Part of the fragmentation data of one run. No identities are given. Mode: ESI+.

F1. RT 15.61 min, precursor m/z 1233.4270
| MZ | Abundance |
| :-: | :-: |
| 98.987 | 107 |
| 127.038 | 93 |
| 152.053 | 109 |
| 243.025 | 750 |
| 364.064 | 89 |
| 387.068 | 88 |
| 405.082 | 1000 |
| 407.085 | 156 |
| 567.145 | 340 |
| 568.121 | 165 |
| 695.361 | 69 |
| 729.192 | 163 |
| 730.193 | 156 |
| 891.246 | 97 |

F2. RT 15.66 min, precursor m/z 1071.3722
| MZ | Abundance |
| :-: | :-: |
| 138.059 | 50 |
| 152.062 | 54 |
| 243.026 | 1000 |
| 244.026 | 75 |
| 248.100 | 50 |
| 260.086 | 49 |
| 364.074 | 71 |
| 389.200 | 55 |
| 405.084 | 186 |
| 406.080 | 56 |
| 568.137 | 119 |
| 729.202 | 75 |
| 755.420 | 53 |
| 812.949 | 49 |

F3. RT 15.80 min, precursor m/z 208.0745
| MZ | Abundance |
| :-: | :-: |
| 95.049 | 181 |
| 106.066 | 157 |
| 116.054 | 1000 |
| 118.067 | 394 |
| 136.078 | 155 |
| 144.053 | 158 |
| 149.942 | 168 |
| 162.052 | 514 |
| 166.945 | 175 |
| 168.170 | 162 |
| 175.920 | 149 |
| 180.065 | 942 |
| 182.045 | 265 |
| 204.953 | 203 |

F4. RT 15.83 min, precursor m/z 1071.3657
| MZ | Abundance |
| :-: | :-: |
| 98.985 | 73 |
| 152.057 | 92 |
| 208.070 | 64 |
| 225.015 | 70 |
| 243.026 | 1000 |
| 244.029 | 61 |
| 261.036 | 64 |
| 261.090 | 54 |
| 405.081 | 530 |
| 406.096 | 49 |
| 567.140 | 119 |
| 568.134 | 63 |
| 891.234 | 75 |

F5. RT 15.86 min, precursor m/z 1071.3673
| MZ | Abundance |
| :-: | :-: |
| 98.986 | 60 |
| 127.037 | 63 |
| 145.048 | 81 |
| 225.020 | 91 |
| 243.028 | 1000 |
| 244.033 | 102 |
| 261.047 | 79 |
| 325.116 | 64 |
| 405.079 | 890 |
| 407.096 | 61 |
| 423.091 | 77 |
| 567.109 | 81 |
| 567.148 | 172 |
| 729.203 | 107 |

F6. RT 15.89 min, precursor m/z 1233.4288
| MZ | Abundance |
| :-: | :-: |
| 98.986 | 119 |
| 243.030 | 776 |
| 245.040 | 78 |
| 261.038 | 99 |
| 405.032 | 58 |
| 405.079 | 1000 |
| 406.085 | 220 |
| 423.086 | 83 |
| 567.129 | 417 |
| 567.705 | 60 |
| 568.152 | 66 |
| 729.181 | 132 |
| 891.224 | 115 |
| 967.406 | 59 |

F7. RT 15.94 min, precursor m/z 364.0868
| MZ | Abundance |
| :-: | :-: |
| 110.034 | 79 |
| 135.028 | 104 |
| 136.060 | 136 |
| 152.056 | 1000 |
| 153.039 | 61 |
| 153.057 | 58 |
| 164.996 | 95 |

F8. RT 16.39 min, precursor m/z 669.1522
| MZ | Abundance |
| :-: | :-: |
| 112.049 | 153 |
| 136.058 | 61 |
| 152.058 | 219 |
| 205.117 | 60 |
| 207.074 | 67 |
| 348.941 | 66 |
| 469.245 | 59 |
| 540.007 | 71 |
| 567.640 | 60 |
| 571.967 | 67 |
| 609.948 | 63 |
| 622.035 | 1000 |
| 623.035 | 177 |
| 624.049 | 77 |

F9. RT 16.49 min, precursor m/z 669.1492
| MZ | Abundance |
| :-: | :-: |
| 98.984 | 75 |
| 112.051 | 295 |
| 152.055 | 159 |
| 240.063 | 81 |
| 260.129 | 83 |
| 268.922 | 70 |
| 302.106 | 78 |
| 304.162 | 68 |
| 324.056 | 88 |
| 438.702 | 101 |
| 540.002 | 121 |
| 622.030 | 1000 |
| 623.036 | 183 |
| 624.249 | 80 |

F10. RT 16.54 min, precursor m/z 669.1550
| MZ | Abundance |
| :-: | :-: |
| 113.012 | 83 |
| 113.043 | 52 |
| 136.061 | 89 |
| 142.948 | 51 |
| 152.053 | 206 |
| 210.919 | 55 |
| 243.098 | 60 |
| 247.949 | 53 |
| 456.301 | 58 |
| 528.954 | 52 |
| 539.408 | 52 |
| 540.003 | 55 |
| 622.033 | 1000 |
| 623.030 | 104 |

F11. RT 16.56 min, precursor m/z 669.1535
| MZ | Abundance |
| :-: | :-: |
| 112.050 | 153 |
| 152.058 | 185 |
| 292.147 | 50 |
| 324.046 | 51 |
| 378.149 | 52 |
| 436.106 | 58 |
| 446.966 | 72 |
| 455.986 | 74 |
| 470.230 | 47 |
| 558.029 | 59 |
| 586.260 | 64 |
| 595.711 | 59 |
| 622.032 | 1000 |
| 623.043 | 103 |

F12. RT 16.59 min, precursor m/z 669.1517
| MZ | Abundance |
| :-: | :-: |
| 97.032 | 86 |
| 112.050 | 238 |
| 152.060 | 413 |
| 260.131 | 116 |
| 344.085 | 83 |
| 383.176 | 74 |
| 406.881 | 74 |
| 435.060 | 77 |
| 475.989 | 108 |
| 492.133 | 77 |
| 540.007 | 122 |
| 622.032 | 1000 |
| 622.108 | 79 |
| 623.038 | 299 |

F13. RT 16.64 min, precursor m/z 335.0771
| MZ | Abundance |
| :-: | :-: |
| 112.053 | 369 |
| 135.028 | 128 |
| 136.064 | 181 |
| 146.049 | 78 |
| 152.056 | 1000 |
| 153.054 | 193 |
| 160.002 | 78 |
| 164.999 | 96 |
| 186.070 | 142 |
| 189.980 | 66 |
| 206.002 | 67 |
| 225.885 | 69 |
| 235.140 | 73 |
| 276.820 | 69 |

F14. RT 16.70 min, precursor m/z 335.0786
| MZ | Abundance |
| :-: | :-: |
| 111.060 | 86 |
| 112.050 | 299 |
| 113.059 | 70 |
| 135.028 | 146 |
| 152.056 | 1000 |
| 153.038 | 102 |
| 166.032 | 68 |
| 186.061 | 88 |
| 189.007 | 66 |
| 190.965 | 66 |
| 200.031 | 66 |
| 254.997 | 66 |
| 264.816 | 66 |
| 266.904 | 68 |

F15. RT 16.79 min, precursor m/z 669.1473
| MZ | Abundance |
| :-: | :-: |
| 112.050 | 323 |
| 152.059 | 324 |
| 177.086 | 85 |
| 181.957 | 65 |
| 227.116 | 62 |
| 279.990 | 58 |
| 336.955 | 74 |
| 340.394 | 69 |
| 478.985 | 82 |
| 539.993 | 126 |
| 542.147 | 70 |
| 602.043 | 63 |
| 622.030 | 1000 |
| 623.032 | 203 |

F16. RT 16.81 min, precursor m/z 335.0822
| MZ | Abundance |
| :-: | :-: |
| 96.055 | 66 |
| 112.050 | 644 |
| 136.060 | 100 |
| 149.056 | 136 |
| 152.056 | 1000 |
| 153.039 | 206 |
| 153.061 | 136 |
| 155.081 | 88 |
| 184.067 | 65 |
| 208.065 | 87 |
| 213.067 | 77 |
| 262.944 | 74 |
| 316.092 | 74 |
| 320.978 | 65 |

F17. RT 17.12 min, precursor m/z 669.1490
| MZ | Abundance |
| :-: | :-: |
| 112.050 | 268 |
| 113.052 | 51 |
| 152.058 | 188 |
| 176.995 | 60 |
| 324.063 | 101 |
| 416.432 | 60 |
| 460.917 | 48 |
| 518.060 | 56 |
| 540.005 | 95 |
| 541.243 | 68 |
| 583.811 | 50 |
| 622.030 | 1000 |
| 623.031 | 221 |
| 624.030 | 88 |

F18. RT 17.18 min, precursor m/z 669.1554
| MZ | Abundance |
| :-: | :-: |
| 112.052 | 136 |
| 152.058 | 126 |
| 324.051 | 51 |
| 325.060 | 43 |
| 500.028 | 45 |
| 540.003 | 68 |
| 622.030 | 1000 |
| 623.034 | 130 |
| 624.025 | 59 |

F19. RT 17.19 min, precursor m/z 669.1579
| MZ | Abundance |
| :-: | :-: |
| 97.028 | 91 |
| 112.051 | 208 |
| 152.057 | 179 |
| 306.055 | 70 |
| 405.059 | 41 |
| 419.999 | 40 |
| 422.516 | 50 |
| 453.518 | 50 |
| 507.069 | 43 |
| 518.060 | 40 |
| 540.009 | 93 |
| 622.028 | 1000 |
| 623.035 | 259 |
| 624.040 | 50 |

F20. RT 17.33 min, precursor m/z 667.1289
| MZ | Abundance |
| :-: | :-: |
| 112.050 | 71 |
| 152.058 | 156 |
| 182.037 | 45 |
| 414.064 | 48 |
| 415.988 | 41 |
| 457.996 | 51 |
| 540.000 | 95 |
| 562.193 | 51 |
| 564.295 | 47 |
| 622.027 | 1000 |
| 623.031 | 237 |
| 649.934 | 44 |

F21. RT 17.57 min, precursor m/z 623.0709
| MZ | Abundance |
| :-: | :-: |
| 289.945 | 58 |
| 331.953 | 99 |
| 351.962 | 78 |
| 373.962 | 54 |
| 393.971 | 233 |
| 413.980 | 126 |
| 415.975 | 142 |
| 455.987 | 188 |
| 457.985 | 89 |
| 475.997 | 208 |
| 477.991 | 377 |
| 540.008 | 1000 |
| 541.012 | 121 |
| 558.019 | 328 |

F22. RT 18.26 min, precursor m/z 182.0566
| MZ | Abundance |
| :-: | :-: |
| 106.061 | 75 |
| 107.998 | 56 |
| 108.045 | 1000 |
| 118.027 | 123 |
| 126.059 | 112 |
| 129.932 | 75 |
| 136.043 | 846 |
| 136.080 | 62 |
| 137.038 | 88 |
| 150.127 | 75 |
| 154.050 | 576 |
| 155.056 | 294 |
| 164.105 | 57 |
| 173.071 | 78 |

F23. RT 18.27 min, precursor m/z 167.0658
| MZ | Abundance |
| :-: | :-: |
| 97.070 | 58 |
| 103.056 | 61 |
| 115.007 | 88 |
| 124.083 | 50 |
| 133.015 | 755 |
| 134.009 | 47 |
| 135.006 | 51 |
| 139.118 | 74 |
| 141.073 | 61 |
| 149.047 | 84 |
| 150.103 | 101 |
| 151.023 | 1000 |
| 152.030 | 95 |

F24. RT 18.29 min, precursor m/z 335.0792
| MZ | Abundance |
| :-: | :-: |
| 112.051 | 520 |
| 113.048 | 45 |
| 135.028 | 114 |
| 152.056 | 1000 |
| 153.055 | 193 |
| 236.053 | 130 |
| 290.098 | 50 |

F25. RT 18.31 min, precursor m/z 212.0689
| MZ | Abundance |
| :-: | :-: |
| 130.963 | 63 |
| 150.053 | 209 |
| 151.058 | 179 |
| 166.050 | 1000 |
| 167.055 | 184 |
| 174.078 | 66 |
| 175.043 | 215 |
| 185.076 | 84 |
| 187.137 | 89 |
| 193.054 | 80 |
| 194.048 | 277 |
| 194.086 | 64 |
| 195.048 | 153 |
| 202.966 | 68 |

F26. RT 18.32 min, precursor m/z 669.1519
| MZ | Abundance |
| :-: | :-: |
| 112.049 | 1000 |
| 152.055 | 353 |
| 153.061 | 94 |
| 208.077 | 83 |
| 208.978 | 78 |
| 211.109 | 86 |
| 313.103 | 100 |
| 420.082 | 279 |
| 457.165 | 82 |
| 463.698 | 78 |
| 540.008 | 199 |
| 558.072 | 91 |
| 622.037 | 777 |
| 623.038 | 149 |

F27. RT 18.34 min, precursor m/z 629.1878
| MZ | Abundance |
| :-: | :-: |
| 97.030 | 277 |
| 112.049 | 180 |
| 152.057 | 1000 |
| 153.056 | 116 |
| 227.077 | 65 |
| 231.081 | 60 |
| 237.119 | 60 |
| 250.094 | 100 |
| 301.161 | 71 |
| 401.138 | 64 |
| 478.104 | 133 |
| 479.105 | 89 |
| 533.184 | 65 |
| 568.792 | 63 |

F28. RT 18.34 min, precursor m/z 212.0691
| MZ | Abundance |
| :-: | :-: |
| 121.052 | 111 |
| 147.974 | 55 |
| 150.057 | 226 |
| 154.073 | 71 |
| 158.087 | 56 |
| 165.099 | 56 |
| 166.051 | 1000 |
| 166.938 | 112 |
| 167.063 | 71 |
| 175.035 | 61 |
| 193.062 | 73 |
| 194.049 | 274 |
| 202.964 | 59 |
| 204.933 | 61 |

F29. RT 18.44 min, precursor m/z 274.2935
| MZ | Abundance |
| :-: | :-: |
| 103.042 | 395 |
| 106.089 | 414 |
| 131.088 | 429 |
| 138.057 | 445 |
| 139.109 | 448 |
| 143.081 | 395 |
| 159.091 | 391 |
| 168.078 | 571 |
| 184.086 | 924 |
| 193.067 | 402 |
| 202.089 | 858 |
| 254.247 | 575 |
| 256.264 | 1000 |
| 257.264 | 533 |

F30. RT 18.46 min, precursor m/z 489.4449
| MZ | Abundance |
| :-: | :-: |
| 130.084 | 60 |
| 135.027 | 73 |
| 200.008 | 59 |
| 201.012 | 68 |
| 207.995 | 61 |
| 227.056 | 72 |
| 232.069 | 60 |
| 233.045 | 69 |
| 250.134 | 67 |
| 369.295 | 73 |
| 380.689 | 65 |
| 444.352 | 1000 |
| 445.357 | 284 |
| 446.350 | 171 |

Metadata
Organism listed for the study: Colostethus panamansis
Acquired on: maXis
Study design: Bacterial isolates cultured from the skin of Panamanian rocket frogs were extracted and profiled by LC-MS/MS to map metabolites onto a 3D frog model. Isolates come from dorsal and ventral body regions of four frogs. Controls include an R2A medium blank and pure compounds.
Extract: ethyl acetate
Medium: R2A broth
Setting: ventral skin
Data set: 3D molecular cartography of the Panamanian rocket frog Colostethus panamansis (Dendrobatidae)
